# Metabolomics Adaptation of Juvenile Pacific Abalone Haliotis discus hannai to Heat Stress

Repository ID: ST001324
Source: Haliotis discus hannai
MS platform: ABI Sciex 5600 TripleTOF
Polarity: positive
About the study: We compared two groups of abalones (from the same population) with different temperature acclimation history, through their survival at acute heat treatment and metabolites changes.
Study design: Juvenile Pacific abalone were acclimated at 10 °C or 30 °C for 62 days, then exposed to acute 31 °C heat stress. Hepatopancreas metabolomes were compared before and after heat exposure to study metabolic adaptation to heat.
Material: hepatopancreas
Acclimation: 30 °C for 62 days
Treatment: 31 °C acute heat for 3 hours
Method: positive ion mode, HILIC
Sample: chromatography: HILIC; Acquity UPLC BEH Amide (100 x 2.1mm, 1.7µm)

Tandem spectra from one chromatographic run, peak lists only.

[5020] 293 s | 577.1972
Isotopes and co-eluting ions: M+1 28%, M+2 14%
130.082:2 289.147:2 357.093:2 357.202:4 378.204:2 380.065:2 391.213:2 397.167:2 460.260:2 555.301:7 559.252:2 575.391:2 575.496:2 577.193:100

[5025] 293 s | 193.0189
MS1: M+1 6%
45.035:3 73.031:21 102.953:18 104.971:65 116.972:4 119.993:100 121.000:27 144.965:6 162.973:20 193.021:87

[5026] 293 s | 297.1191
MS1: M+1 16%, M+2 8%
73.049:14 104.969:10 119.993:30 121.003:7 144.960:7 147.010:5 162.975:5 193.024:22 196.137:5 207.034:7 222.045:37 248.993:12 265.022:33 281.051:100

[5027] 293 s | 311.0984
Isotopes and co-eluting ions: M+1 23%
70.069:79 71.071:38 73.050:19 96.048:19 98.065:19 100.121:9 116.072:28 117.077:19 126.060:19 152.112:19 213.128:28 214.124:100 222.049:28 265.024:28

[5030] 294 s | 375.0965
70.065:5 97.030:5 114.093:100 115.093:27 116.072:7 117.072:5 128.075:7 136.063:77 147.074:7 178.100:9 241.155:7 243.143:12 260.174:12 357.173:7

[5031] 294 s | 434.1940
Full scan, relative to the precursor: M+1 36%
76.024:33 86.098:33 114.096:67 115.099:67 116.074:67 118.088:67 127.034:33 159.088:100 178.100:67 179.056:67 202.126:100 244.211:100 287.148:67 417.150:67

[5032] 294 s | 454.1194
70.069:24 97.031:6 100.116:3 101.114:3 116.071:100 209.164:13 211.157:9 226.197:6 227.198:9 327.282:9 336.232:6 337.233:13 418.325:9 436.329:72

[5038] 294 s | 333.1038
84.083:50 86.096:100 110.060:50 114.091:100 116.074:50 118.091:100 127.039:100 128.072:50 139.036:100 157.037:50 158.037:100 173.128:50 176.874:50 200.089:50

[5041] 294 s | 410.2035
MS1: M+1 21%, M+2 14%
96.045:2 116.071:2 118.085:2 127.034:2 131.069:2 138.064:2 170.083:2 175.122:3 176.120:2 176.878:2 191.979:2 199.106:2 207.159:2 410.205:100

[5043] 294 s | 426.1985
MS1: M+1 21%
43.021:5 70.069:6 116.072:13 127.037:6 176.883:6 182.087:6 278.203:6 279.076:6 281.129:6 282.129:6 324.160:6 398.095:6 408.255:6 426.200:100

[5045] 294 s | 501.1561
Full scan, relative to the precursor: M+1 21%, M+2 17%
70.071:8 112.089:17 114.090:17 116.072:17 130.096:25 176.878:17 243.152:17 244.202:17 353.205:25 457.295:17 481.238:25 483.312:17 484.304:17 501.154:100

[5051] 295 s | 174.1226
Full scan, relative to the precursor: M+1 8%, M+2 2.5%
43.022:10 45.036:17 46.067:100 69.036:8 70.069:4 71.063:46 86.062:16 87.048:58 174.124:5

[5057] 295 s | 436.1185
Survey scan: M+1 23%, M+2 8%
57.068:12 57.939:12 70.067:12 72.045:12 104.056:12 113.073:12 117.037:12 176.880:28 202.074:14 203.152:28 203.934:14 317.162:14 419.194:14 436.118:100

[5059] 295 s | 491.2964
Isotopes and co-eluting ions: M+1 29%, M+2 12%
210.149:1 489.791:1 491.294:100

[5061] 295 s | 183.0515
43.022:29 80.049:33 81.050:33 90.949:33 92.058:67 95.058:33 96.054:33 98.989:67 106.954:67 120.054:33 120.966:100 121.976:33 124.114:33 137.080:67

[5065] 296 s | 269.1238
40.963:67 70.036:29 72.046:29 83.062:29 86.061:100 110.075:100 118.087:100 128.069:33 137.047:67 142.098:33 145.113:67 157.049:33 206.113:33 225.129:33

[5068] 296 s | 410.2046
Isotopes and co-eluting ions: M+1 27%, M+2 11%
86.100:1 99.046:1 107.037:1 112.046:1 113.067:1 115.077:1 176.120:1 208.152:3 235.137:3 236.149:3 282.157:3 350.238:1 396.191:3 410.205:100

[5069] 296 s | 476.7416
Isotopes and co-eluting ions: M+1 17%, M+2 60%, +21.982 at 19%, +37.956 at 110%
84.106:5 85.101:5 110.060:5 118.082:5 124.075:5 176.876:100 178.868:18 220.897:6 314.789:44 316.794:6 370.751:18 379.074:6 410.194:48 414.720:6

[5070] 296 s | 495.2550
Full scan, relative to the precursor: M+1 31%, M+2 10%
57.070:2 110.076:2 111.114:2 118.085:2 130.096:5 156.047:2 176.885:5 178.876:2 199.075:2 201.096:2 314.779:2 370.740:2 477.307:2 495.258:100

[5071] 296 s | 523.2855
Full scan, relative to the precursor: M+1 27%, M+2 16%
104.104:1 176.881:2 281.120:1 298.811:1 299.808:1 354.776:2 355.772:1 360.164:1 379.148:1 463.038:1 495.251:5 505.202:1 521.673:2 523.279:100

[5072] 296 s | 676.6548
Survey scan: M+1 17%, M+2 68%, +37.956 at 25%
153.096:4 176.881:10 178.819:4 178.928:4 179.935:4 180.836:4 307.809:4 316.786:5 452.703:15 454.700:19 508.660:56 510.668:5 523.282:100 552.672:10

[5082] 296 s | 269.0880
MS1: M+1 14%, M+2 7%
40.965:33 43.021:29 55.020:29 59.049:29 70.068:29 71.085:29 85.034:29 86.058:33 94.933:100 95.070:29 98.991:29 110.072:100 113.069:33 137.048:67

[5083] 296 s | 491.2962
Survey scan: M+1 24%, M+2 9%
176.876:1 489.769:1 491.294:100

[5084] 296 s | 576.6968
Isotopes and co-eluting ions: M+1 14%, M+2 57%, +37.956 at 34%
176.872:9 372.745:3 452.694:11 491.294:100

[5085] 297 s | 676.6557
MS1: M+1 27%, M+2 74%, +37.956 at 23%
94.932:4 138.938:4 176.883:10 178.872:5 197.117:4 372.756:5 374.747:5 452.697:30 454.688:30 472.731:5 508.660:100 510.662:10 552.669:14 577.214:5

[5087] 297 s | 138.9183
40.966:100 94.936:73

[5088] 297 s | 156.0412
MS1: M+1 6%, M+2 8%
85.077:29 86.068:29 93.010:29 94.066:29 94.929:100 96.085:29 96.976:33 98.039:33 100.081:29 110.092:29 112.058:67 123.083:29 129.020:29

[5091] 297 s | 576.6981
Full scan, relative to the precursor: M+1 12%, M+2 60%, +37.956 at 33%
94.934:5 176.878:100 178.872:11 221.014:5 276.864:5 314.786:16 316.789:5 370.759:16 372.756:22 438.716:5 452.700:70 452.871:5 454.700:11 559.193:5

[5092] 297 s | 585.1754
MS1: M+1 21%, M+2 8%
94.933:33 176.876:67 179.877:29 202.888:29 205.976:29 212.122:29 231.174:29 252.000:33 292.795:29 305.084:29 314.789:29 335.032:29 452.691:100 583.385:33

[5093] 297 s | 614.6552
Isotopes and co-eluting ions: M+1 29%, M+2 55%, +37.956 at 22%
94.934:25 176.878:100 178.870:25 320.876:25 358.805:25 370.764:25 372.753:50 374.837:25 390.716:50 418.851:50 452.682:100 454.691:100 508.663:50 585.161:100

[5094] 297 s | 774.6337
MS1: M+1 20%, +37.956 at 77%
176.878:19 416.749:9 452.697:38 454.715:19 470.711:9 508.654:100 550.685:19 552.666:60 554.660:9 568.687:9 590.599:38 606.638:66 608.647:28 650.655:19

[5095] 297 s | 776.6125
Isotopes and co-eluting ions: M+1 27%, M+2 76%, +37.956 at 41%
94.933:4 176.876:11 508.663:7 510.655:18 552.656:11 554.673:14 590.599:100 590.746:7 591.597:7 592.616:11 606.624:11 608.640:14 610.621:7 774.390:7

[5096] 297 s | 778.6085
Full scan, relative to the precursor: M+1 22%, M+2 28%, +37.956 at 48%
94.929:6 138.920:6 176.880:21 178.874:7 454.679:7 510.674:7 512.658:14 554.646:7 590.602:14 591.583:7 592.609:100 594.605:7 610.625:14 776.370:7

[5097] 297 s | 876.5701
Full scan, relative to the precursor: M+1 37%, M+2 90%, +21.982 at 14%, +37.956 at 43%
176.872:6 590.592:6 591.607:3 592.602:15 594.591:3 610.631:3 627.565:3 646.565:100 648.560:19 659.543:6 660.561:6 690.556:26 692.578:12 708.612:6

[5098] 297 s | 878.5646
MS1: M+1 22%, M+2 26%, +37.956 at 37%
176.872:23 178.872:15 571.623:8 590.613:15 592.578:8 611.597:15 612.633:15 632.595:15 646.586:30 648.578:100 650.583:30 661.543:15 690.582:23 692.559:47

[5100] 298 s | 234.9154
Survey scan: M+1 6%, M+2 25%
136.946:100 146.122:25 156.072:25 174.089:25 176.876:50 178.887:50 179.107:25 191.087:21

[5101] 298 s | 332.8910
136.941:100 176.878:5 178.872:5

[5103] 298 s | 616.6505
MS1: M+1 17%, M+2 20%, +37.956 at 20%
176.876:100 178.876:18 278.928:16 298.806:18 314.069:16 314.784:36 316.832:18 330.817:18 396.784:36 448.679:18 452.688:36 454.697:54 510.665:36 614.388:18

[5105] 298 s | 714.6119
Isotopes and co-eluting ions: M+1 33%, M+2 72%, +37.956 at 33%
176.880:8 178.878:3 314.786:5 370.737:5 372.753:8 396.806:3 452.694:100 454.694:5 456.794:3 470.708:3 510.665:5 528.619:3 590.606:8

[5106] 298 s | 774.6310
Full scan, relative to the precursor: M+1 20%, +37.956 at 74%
176.882:14 178.879:7 452.694:21 454.703:14 472.737:14 508.657:79 510.668:14 550.669:21 552.669:53 554.660:14 590.592:72 606.648:100 608.637:29 650.641:29

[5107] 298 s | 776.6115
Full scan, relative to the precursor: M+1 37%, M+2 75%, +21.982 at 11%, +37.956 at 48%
176.880:12 178.876:4 452.673:4 454.697:4 508.654:12 510.655:19 552.679:8 554.673:8 572.699:12 590.606:100 591.593:8 592.609:15 606.628:12 608.633:41

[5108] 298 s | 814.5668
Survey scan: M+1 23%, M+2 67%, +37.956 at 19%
176.883:10 452.694:10 454.703:10 508.660:19 514.757:19 550.732:10 556.654:19 584.587:19 590.603:100 592.595:48 608.630:29 646.568:85 648.560:19 690.582:38

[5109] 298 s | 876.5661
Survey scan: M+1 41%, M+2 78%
176.878:13 496.754:4 554.646:4 590.586:13 592.595:27 610.632:8 646.557:100 648.564:33 650.562:8 659.564:13 660.575:8 661.576:8 690.579:47 692.574:17

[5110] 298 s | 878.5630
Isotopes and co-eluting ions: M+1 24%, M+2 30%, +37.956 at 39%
176.874:18 549.631:4 592.606:7 594.598:7 610.597:7 612.553:4 646.561:15 648.567:100 650.573:11 659.554:11 661.562:7 690.579:11 692.559:22 694.569:7

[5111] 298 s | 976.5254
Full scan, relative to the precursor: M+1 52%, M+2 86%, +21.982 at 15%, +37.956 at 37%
178.872:17 592.568:8 646.572:17 648.564:34 661.544:8 662.541:8 692.600:8 728.493:91 729.529:17 730.505:100 732.516:17 746.533:46 748.542:42 790.545:17

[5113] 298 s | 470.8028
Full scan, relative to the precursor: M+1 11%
40.965:9 117.089:9 176.885:100 177.100:9 178.878:41 184.179:9 185.974:9 226.162:9 314.786:20 316.782:10 337.230:9 372.740:9 409.235:9 453.352:20

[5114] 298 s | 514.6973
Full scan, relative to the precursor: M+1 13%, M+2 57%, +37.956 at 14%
136.945:6 160.903:5 176.874:100 178.878:17 181.884:5 220.905:6 314.784:11 316.792:11 318.896:6 370.756:11 372.731:11 390.722:6 452.685:22 471.159:6

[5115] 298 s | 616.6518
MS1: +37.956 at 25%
176.880:100 178.872:100 220.909:33 298.801:33 314.786:33 372.740:33 374.758:33 396.795:100 448.676:33 452.751:33 454.706:100 456.701:67 510.659:100 590.596:33

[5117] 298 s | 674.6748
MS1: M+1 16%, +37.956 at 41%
176.878:6 178.872:3 314.796:3 370.759:5 372.753:12 374.742:3 414.766:3 452.697:100 454.691:9 470.723:6 508.660:8 550.669:9

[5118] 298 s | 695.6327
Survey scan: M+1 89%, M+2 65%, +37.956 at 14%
176.882:100 178.870:43 180.169:43 180.875:43 301.904:43 370.756:50 372.745:50 376.913:43 452.703:100 508.676:50 527.760:50 535.679:50 550.669:50 674.291:50

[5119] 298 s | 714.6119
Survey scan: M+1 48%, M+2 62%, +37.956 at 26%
176.880:24 178.876:12 314.789:12 396.781:37 414.826:12 420.832:12 452.682:24 454.688:12 456.674:12 458.778:12 494.742:12 510.671:37 528.619:37 590.592:100

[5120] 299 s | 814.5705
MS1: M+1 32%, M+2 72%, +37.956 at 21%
176.874:21 510.662:21 512.671:7 514.741:7 528.625:7 584.590:21 590.623:21 592.606:42 608.643:14 610.625:21 632.676:14 646.572:100 648.578:14 690.579:21

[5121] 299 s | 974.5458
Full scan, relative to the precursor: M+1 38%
176.874:11 592.599:17 594.591:6 608.633:6 610.618:6 646.561:11 690.586:6 728.505:100 730.513:17 744.537:60 746.536:38 748.527:11 788.532:35 790.549:17

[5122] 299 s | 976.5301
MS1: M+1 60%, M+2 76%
176.876:6 608.640:6 646.550:6 648.582:6 690.575:12 692.582:12 728.505:100 729.518:18 730.509:61 737.533:12 746.536:72 748.553:42 790.518:25 792.526:18

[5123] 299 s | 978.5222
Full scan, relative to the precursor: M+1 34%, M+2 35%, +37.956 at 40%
176.876:7 650.544:14 692.526:14 694.558:7 701.538:14 710.551:7 728.497:14 729.488:14 729.985:7 730.513:100 731.500:14 732.504:22 746.540:14 748.557:14

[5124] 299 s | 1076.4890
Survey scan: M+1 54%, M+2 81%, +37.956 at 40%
94.933:9 729.518:9 730.513:36 732.512:9 748.538:18 784.480:50 786.457:36 798.455:27 799.464:18 800.454:18 828.490:100 830.485:27 832.471:18 846.538:18

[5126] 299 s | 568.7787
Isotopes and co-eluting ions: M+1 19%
176.878:100 178.877:21 180.885:21 203.074:21 314.788:50 316.781:25 335.012:21 357.021:21 370.759:25 372.750:50 378.983:21 415.267:21 416.118:21 470.668:21

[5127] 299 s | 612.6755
176.878:100 178.881:12 283.050:12 314.779:25 316.766:12 318.881:25 355.069:12 356.063:37 357.066:12 370.753:37 372.761:12 416.860:25 444.693:25 452.700:49

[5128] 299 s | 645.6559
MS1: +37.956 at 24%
176.872:100 178.870:20 212.976:17 313.098:17 314.806:17 347.076:17 357.069:17 370.734:17 372.739:40 374.750:17 452.709:20 458.684:40 459.690:20 477.697:20

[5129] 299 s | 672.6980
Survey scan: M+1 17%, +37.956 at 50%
176.878:38 178.879:19 314.779:28 318.883:19 332.816:19 370.751:100 372.753:19 412.776:38 414.763:47 452.697:80 468.728:62 470.720:28 550.672:47 566.724:19
